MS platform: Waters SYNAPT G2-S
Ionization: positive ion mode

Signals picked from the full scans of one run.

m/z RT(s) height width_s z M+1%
498.282 387 6.9e3 16 - -
661.269 387 6.8e3 34 1 36
843.193 387 5.2e3 16 - -
327.140 387 5.1e3 21 - -
637.272 387 4.7e3 21 - -
100.076 387 4.6e3 43 - -
677.243 387 4.2e3 29 - -
624.316 387 4.0e3 34 - -
537.167 387 3.9e3 16 - -
601.274 387 3.1e3 21 - -
635.134 387 3.0e3 16 - -
235.014 387 2.9e3 24 - -
569.308 387 2.3e3 62 - -
304.044 387 2.1e3 16 - -
633.357 387 2.1e3 16 - -
217.098 387 2.1e3 21 - -
367.056 387 1.6e3 29 - -
779.148 387 1.3e3 62 - -
601.330 387 1.2e3 21 - -
633.239 390 5.1e3 17 - -
635.060 390 4.8e3 21 1 36
313.051 390 4.0e3 43 - -
244.154 390 3.9e3 26 - -
412.284 390 2.8e3 21 - -
579.290 390 2.6e3 17 - -
137.289 390 2.0e3 29 - -
225.160 390 1.6e3 109 - -
603.110 390 1.2e3 16 - -
687.316 394 3.3e3 21 - -
290.196 394 2.9e3 16 - -
731.341 394 2.6e3 24 - -
775.369 394 2.4e3 24 - -
328.175 394 2.1e3 17 - -
430.294 394 1.8e3 16 - -
710.417 394 1.5e3 26 - -
539.267 394 1.4e3 21 - -
216.113 394 1.2e3 16 - -
511.213 399 8.4e3 21 1 27
555.238 399 6.7e3 24 - -
534.308 399 5.7e3 26 - -
599.265 399 5.1e3 16 - -
490.283 399 4.6e3 22 - -
721.503 399 4.4e3 26 - -
622.363 399 4.3e3 21 - -
578.336 399 4.0e3 21 - -
301.118 399 3.8e3 21 - -
666.389 399 3.6e3 12 - -
229.155 399 3.3e3 46 - -
354.184 399 3.2e3 24 - -
398.174 399 3.1e3 21 - -
842.495 399 2.2e3 12 - -
116.071 399 2.0e3 54 - -
819.397 399 1.9e3 29 - -
261.129 399 1.4e3 29 - -
222.169 399 1.3e3 100 - -
170.165 399 1.2e3 17 - -
226.143 399 7.9e2 17 - -
386.145 402 8.4e3 12 - -
407.188 402 5.0e3 24 - -
639.192 402 4.4e3 12 - -
429.234 402 3.2e3 17 - -
385.206 402 3.1e3 21 - -
520.329 402 1.6e3 29 - -
445.291 402 9.5e2 33 - -
177.112 402 9.3e2 33 - -
319.136 407 8.6e3 14 - -
363.161 407 8.1e3 17 - -
241.998 407 7.0e3 14 - -
210.050 407 6.4e3 14 - -
645.332 407 5.1e3 12 - -
226.024 407 4.9e3 14 - -
542.251 407 4.9e3 17 - -
319.241 407 4.6e3 17 - -
264.054 407 3.7e3 14 - -
131.050 407 3.7e3 14 - -
126.024 407 3.6e3 24 - -
230.096 407 3.1e3 26 - -
682.381 407 2.8e3 21 - -
456.331 407 2.7e3 21 - -
597.332 407 2.6e3 22 - -
248.077 407 2.1e3 21 - -
458.346 407 1.9e3 21 - -
323.105 407 1.7e3 24 - -
486.502 407 1.5e3 142 - -
521.282 407 1.2e3 33 - -
279.116 407 1.1e3 17 - -
523.302 407 6.5e2 38 - -
282.048 411 7.8e3 12 - -
266.074 411 5.6e3 16 - -
162.041 411 2.9e3 17 - -
541.260 411 1.3e3 100 - -
515.534 411 1.1e3 58 - -
308.183 411 1.0e3 42 - -
265.034 416 8.5e3 12 - -
115.055 416 6.4e3 12 - -
249.061 416 5.0e3 12 - -
130.065 416 4.8e3 12 - -
117.058 416 4.5e3 16 - -
227.079 416 3.6e3 12 - -
633.252 416 3.5e3 24 - -
267.043 416 1.9e3 24 - -
341.017 416 1.0e3 58 - -
158.083 416 9.5e2 29 - -
243.044 420 2.9e3 17 - -
112.112 420 2.9e3 29 - -
467.157 420 2.5e3 21 - -
515.538 420 1.1e3 116 - -
149.024 420 7.4e2 100 - -
496.282 423 1.4e3 29 - -
760.579 423 9.0e2 67 - -
787.601 423 8.2e2 38 - -
230.950 428 8.4e3 14 - -
381.177 428 8.1e3 17 - -
230.070 428 7.6e3 29 - -
301.143 428 7.2e3 14 - -
212.978 428 6.7e3 14 - -
317.092 428 6.2e3 17 - -
361.061 428 5.7e3 24 - -
322.121 428 4.6e3 16 - -
214.092 428 4.1e3 26 - -
558.294 428 3.8e3 21 - -
239.113 428 3.7e3 17 - -
317.072 428 3.6e3 16 - -
436.129 428 3.5e3 26 - -
518.320 428 3.3e3 14 - -
562.325 428 3.2e3 17 - -
701.408 428 3.2e3 26 - -
219.058 428 2.9e3 16 - -
796.523 428 2.8e3 21 - -
248.150 428 2.8e3 17 - -
578.258 428 2.6e3 17 - -
298.187 428 2.5e3 17 - -
844.522 428 2.5e3 14 - -
252.171 428 2.4e3 24 - -
409.182 428 2.2e3 100 - -
323.125 428 2.2e3 33 - -
395.167 428 2.2e3 21 - -
606.292 428 1.9e3 17 - -
634.257 428 1.8e3 29 - -
817.663 428 1.7e3 17 - -
806.558 428 1.5e3 33 - -
285.165 428 1.5e3 26 - -
843.679 428 1.4e3 17 - -
638.191 428 1.4e3 26 - -
356.068 428 9.9e2 21 - -
786.604 428 7.6e2 21 - -
374.148 432 6.7e3 17 - -
171.150 432 6.3e3 17 - -
284.136 432 5.9e3 21 - -
144.066 432 5.7e3 17 - -
432.294 432 4.8e3 17 - -
237.134 432 4.8e3 17 - -
381.251 432 4.5e3 21 1 32
186.076 432 4.3e3 21 - -
308.217 432 4.2e3 17 - -
126.055 432 4.1e3 17 - -
188.176 432 4.0e3 17 - -
219.124 432 2.7e3 17 - -
168.066 432 2.6e3 22 - -
357.249 432 2.5e3 17 - -
758.566 432 2.4e3 26 - -
409.282 432 2.3e3 26 - -
122.072 432 1.9e3 17 - -
129.139 432 1.9e3 17 - -
194.117 432 1.8e3 29 - -
127.052 432 1.7e3 26 - -
213.123 432 1.7e3 17 - -
204.113 432 1.5e3 24 - -
439.194 432 1.5e3 26 - -
549.337 432 1.4e3 29 - -
780.553 432 1.2e3 38 - -
673.336 432 8.0e2 54 - -
511.216 432 7.8e2 26 - -
637.390 432 7.6e2 63 - -
203.103 437 8.7e3 12 - -
168.085 437 6.2e3 17 - -
301.215 437 5.4e3 17 - -
134.118 437 5.2e3 26 - -
367.161 437 4.3e3 21 - -
344.065 437 4.2e3 22 - -
137.071 437 3.4e3 21 - -
585.286 437 2.9e3 34 1 30
176.128 437 2.7e3 22 - -
178.144 437 2.5e3 29 - -
468.280 437 2.5e3 13 - -
183.078 437 2.2e3 33 - -
530.305 437 1.8e3 26 - -
544.336 437 1.8e3 26 - -
762.210 437 1.6e3 29 - -
176.066 437 1.5e3 26 - -
782.565 437 1.4e3 59 - -
102.092 437 1.2e3 17 - -
429.088 437 1.2e3 47 - -
547.326 437 1.2e3 21 - -
779.147 437 1.2e3 29 - -
170.165 437 1.1e3 17 - -
133.063 437 7.4e2 54 - -
615.403 437 6.6e2 29 - -
198.160 440 6.4e3 12 - -
461.252 440 3.6e3 16 - -
760.227 440 3.6e3 21 - -
102.055 440 2.2e3 33 - -
252.051 440 1.2e3 26 - -
564.358 440 7.9e2 66 - -
136.076 440 7.7e2 37 - -
223.107 445 4.1e3 17 - -
348.237 445 2.0e3 16 - -
142.087 445 1.5e3 41 - -
114.052 449 1.5e3 15 - -
686.187 449 5.0e2 32 - -
223.034 452 6.2e3 12 - -
140.017 452 8.9e2 41 - -
118.265 452 8.5e2 24 - -
613.178 452 5.2e2 45 - -
171.077 457 3.8e3 17 - -
279.955 457 3.4e3 25 - -
220.082 457 3.2e3 13 - -
263.981 457 3.1e3 25 - -
188.005 457 2.6e3 17 - -
248.027 457 2.2e3 13 - -
239.099 457 2.0e3 13 - -
226.025 457 1.7e3 21 - -
103.013 457 1.2e3 17 - -
104.053 457 9.8e2 25 - -
150.059 457 8.6e2 29 - -
208.042 457 8.1e2 37 - -
133.032 461 7.9e3 25 - -
150.022 461 7.8e3 12 - -
242.960 461 3.8e3 20 - -
629.314 461 7.3e2 25 - -
303.231 465 1.2e3 29 - -
849.436 469 5.2e2 21 - -
148.114 469 4.2e2 20 - -
232.049 469 4.1e2 25 - -
243.095 474 2.5e3 20 - -
354.184 474 1.2e3 25 - -
160.902 474 1.2e3 32 - -
113.000 474 1.1e3 15 - -
167.997 474 1.1e3 20 - -
228.017 474 9.5e2 20 - -
388.392 474 6.7e2 20 - -
208.170 477 5.8e3 29 - -
409.182 477 1.9e3 49 - -
176.875 477 1.5e3 36 - -
636.325 477 1.2e3 17 - -
140.002 477 1.0e3 78 - -
112.896 477 9.6e2 24 - -
847.417 477 9.6e2 15 - -
514.541 477 8.4e2 24 - -
181.170 477 6.7e2 37 - -
341.304 477 6.4e2 41 - -
196.917 477 4.5e2 36 - -
257.147 481 6.6e3 12 - -
100.076 481 4.8e3 20 - -
244.111 481 4.2e3 16 - -
178.144 481 2.1e3 29 - -
256.963 481 1.7e3 36 - -
318.191 481 1.4e3 16 - -
222.170 481 1.2e3 20 - -
327.200 481 1.1e3 20 - -
721.502 481 9.7e2 24 - -
277.104 481 9.2e2 29 - -
209.170 481 8.3e2 25 - -
264.122 481 7.6e2 20 - -
571.271 481 6.5e2 16 - -
459.277 481 4.2e2 25 - -
444.161 486 6.6e3 17 - -
348.929 486 6.0e3 33 - -
364.903 486 4.4e3 17 - -
495.926 486 2.7e3 26 - -
477.055 486 2.5e3 25 - -
428.188 486 1.6e3 16 - -
687.199 486 1.5e3 46 - -
348.326 486 1.4e3 45 - -
562.313 486 1.1e3 17 - -
375.213 486 7.0e2 33 - -
331.207 486 4.9e2 20 - -
398.019 489 5.2e3 22 - -
342.238 489 1.3e3 17 - -
498.238 489 7.5e2 37 - -
170.095 489 5.9e2 32 - -
184.145 494 6.1e3 13 - -
376.100 494 1.5e3 17 - -
801.039 494 1.5e3 21 - -
125.071 494 1.4e3 12 - -
758.556 494 6.7e2 20 - -
686.011 498 6.7e3 29 1 25
216.054 498 4.4e3 12 - -
233.063 498 4.2e3 21 - -
489.909 498 3.8e3 29 - -
332.956 498 3.8e3 26 - -
326.941 498 3.7e3 29 - -
174.113 498 3.1e3 24 - -
560.997 498 2.8e3 24 - -
723.963 498 2.7e3 24 - -
636.904 498 1.9e3 26 - -
420.012 498 1.7e3 24 - -
453.950 498 1.6e3 21 - -
707.993 498 1.6e3 17 - -
165.965 498 1.2e3 29 - -
830.999 498 1.2e3 21 - -
366.094 498 1.1e3 37 - -
185.960 503 9.0e3 33 - -
451.953 503 7.9e3 21 - -
826.995 503 7.6e3 29 1 27
435.979 503 7.4e3 29 - -
848.981 503 6.8e3 24 - -
160.097 503 6.7e3 16 - -
701.981 503 6.3e3 33 1 20
833.009 503 6.2e3 33 1 27
310.966 503 6.1e3 29 - -
281.048 503 6.0e3 21 - -
345.041 503 5.8e3 16 - -
473.935 503 5.3e3 29 - -
134.118 503 3.8e3 34 - -
169.986 503 3.5e3 38 - -
598.949 503 3.0e3 21 - -
797.052 503 2.9e3 38 - -
457.961 503 2.4e3 21 - -
817.035 503 2.2e3 21 - -
294.999 503 2.0e3 24 - -
620.930 503 1.8e3 26 - -
171.150 503 1.8e3 38 - -
614.922 503 1.5e3 17 - -
201.160 503 1.5e3 16 - -
491.907 503 1.3e3 21 - -
475.930 503 1.2e3 26 - -
612.515 503 1.2e3 24 - -
187.957 503 1.2e3 26 - -
670.030 503 1.1e3 21 - -
313.295 503 8.9e2 21 - -
395.166 503 8.5e2 33 - -
205.068 506 4.4e3 25 - -
576.965 506 2.7e3 24 - -
346.046 506 2.7e3 17 - -
112.112 506 2.0e3 21 - -
815.026 506 1.8e3 33 - -
437.975 506 1.5e3 21 - -
258.279 506 1.1e3 21 - -
808.020 506 1.0e3 21 - -
393.210 506 7.1e2 29 - -
148.004 510 8.4e3 42 - -
301.150 510 6.6e3 16 - -
270.009 510 6.2e3 21 - -
273.005 510 5.1e3 34 1 24
395.023 510 4.9e3 16 - -
332.516 510 3.0e3 16 - -
129.139 510 2.5e3 24 - -
727.539 510 2.3e3 16 - -
648.055 515 5.1e3 16 - -
770.068 515 4.8e3 24 - -
832.576 515 4.4e3 16 1 54
666.329 515 3.4e3 30 - -
190.026 515 3.4e3 12 - -
298.187 515 2.8e3 46 - -
707.564 515 2.8e3 24 - -
782.060 515 2.8e3 21 - -
781.056 515 2.4e3 21 - -
718.554 515 2.3e3 24 - -
165.975 515 2.3e3 33 - -
497.234 515 2.2e3 54 - -
421.183 515 2.1e3 25 - -
650.053 515 1.6e3 21 - -
215.102 519 6.8e3 21 - -
553.234 519 4.9e3 30 - -
132.102 519 4.6e3 26 - -
520.336 519 4.3e3 50 - -
373.254 519 4.2e3 26 - -
197.092 519 4.1e3 30 - -
469.045 519 4.1e3 21 - -
524.369 519 4.0e3 42 - -
167.082 519 3.6e3 33 - -
522.353 519 3.0e3 30 - -
568.337 519 2.7e3 33 - -
482.199 519 2.6e3 22 - -
476.274 519 2.4e3 51 - -
758.566 519 1.9e3 26 - -
835.372 524 6.8e3 17 - -
344.031 524 6.3e3 22 - -
184.073 524 6.0e3 17 - -
251.113 524 5.8e3 17 - -
188.092 524 5.7e3 21 - -
483.218 524 5.3e3 35 - -
819.399 524 5.3e3 22 - -
292.117 524 5.1e3 26 - -
585.286 524 3.1e3 21 - -
127.039 524 2.4e3 21 - -
169.061 524 2.4e3 26 - -
806.565 524 2.0e3 17 - -
679.317 524 1.7e3 35 - -
165.066 527 9.0e3 17 - -
220.118 527 8.7e3 25 - -
316.136 527 8.6e3 21 - -
291.069 527 8.3e3 21 - -
171.076 527 7.2e3 12 - -
371.132 527 6.6e3 21 - -
407.075 527 6.2e3 17 - -
141.066 527 5.1e3 22 - -
282.154 527 4.8e3 26 - -
123.055 527 4.3e3 22 - -
